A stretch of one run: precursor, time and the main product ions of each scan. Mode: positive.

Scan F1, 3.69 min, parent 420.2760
+++ >30% at m/z 420.2750,274.2167.
+ <5% at m/z 393.0510,279.0347,275.2209,105.9879,90.9768,86.0680,80.9480,80.9072,80.8766,69.8937,66.8850,61.0265.

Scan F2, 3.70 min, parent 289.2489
+++ >30% at m/z 226.1805,90.9768.
++ 5-30% at m/z 248.1490,241.1440,227.1841,220.9345,180.1753,148.9647,62.9822.
+ <5% at m/z 244.1910,227.1645,208.1710,81.0702,69.0703.

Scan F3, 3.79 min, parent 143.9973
+++ >30% at m/z 88.0233,79.0181.
++ 5-30% at m/z 90.0197,84.9599,81.0145,70.0129,56.9653.
+ <5% at m/z 98.0603,97.0286,91.0277.

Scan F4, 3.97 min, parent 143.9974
+++ >30% at m/z 88.0233,79.0181.
++ 5-30% at m/z 90.0197,84.9599,81.0146,70.0130,56.9653.
+ <5% at m/z 98.0603,97.0286.

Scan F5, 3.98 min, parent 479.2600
+++ >30% at m/z 479.2618.
+ <5% at m/z 435.0505,349.2213,345.6652,344.2085,245.2897,212.9621,178.8382,71.0558,70.9576,60.9232,59.0497,55.0703.

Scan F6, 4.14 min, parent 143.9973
+++ >30% at m/z 88.0232,79.0181.
++ 5-30% at m/z 90.0197,84.9598,81.0145,70.0129,56.9653.
+ <5% at m/z 98.0602,97.0286.

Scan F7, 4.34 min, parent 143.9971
+++ >30% at m/z 88.0233,79.0181.
++ 5-30% at m/z 84.9599,81.0145,70.0129,56.9653.
+ <5% at m/z 121.9665,97.0285,90.0197,85.0398.

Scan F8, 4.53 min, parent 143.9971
+++ >30% at m/z 88.0233,79.0181.
++ 5-30% at m/z 121.9665,90.0197,84.9599,81.0145,70.0129,56.9653.
+ <5% at m/z 100.1122,97.0286,85.0399.

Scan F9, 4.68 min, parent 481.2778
+++ >30% at m/z 481.2773.
++ 5-30% at m/z 129.0550,83.0857,69.0339.
+ <5% at m/z 310.3102,300.2627,299.2587,263.2363,245.2265,97.1013,95.0857,83.0493,81.0700,80.9480.

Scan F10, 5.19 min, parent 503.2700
+++ >30% at m/z 467.2982.
++ 5-30% at m/z 503.2737,468.3015,460.2508,89.0598.
+ <5% at m/z 407.3370,363.2899,133.0861,95.0856,57.0704.

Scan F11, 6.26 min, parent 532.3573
+++ >30% at m/z 431.2354,375.1723,319.1099.
++ 5-30% at m/z 532.3577,488.3005,487.2974,467.9945,432.2371,376.1761,320.1137,276.2575,263.0470,91.9112,57.0704.

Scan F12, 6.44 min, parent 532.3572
+++ >30% at m/z 431.2355,375.1725,319.1096.
++ 5-30% at m/z 532.3568,487.2968,432.2389,376.1758,263.0466,57.0704.
+ <5% at m/z 339.6883,320.1120,73.0287.

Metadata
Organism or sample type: Mus musculus
Mass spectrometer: Q Exactive
Study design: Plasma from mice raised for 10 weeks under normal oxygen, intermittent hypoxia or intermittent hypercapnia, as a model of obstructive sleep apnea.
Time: 10 weeks
Material: blood plasma
Dataset: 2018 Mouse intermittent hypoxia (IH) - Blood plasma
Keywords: intermittent hypoxia, Blood plasma
Accession: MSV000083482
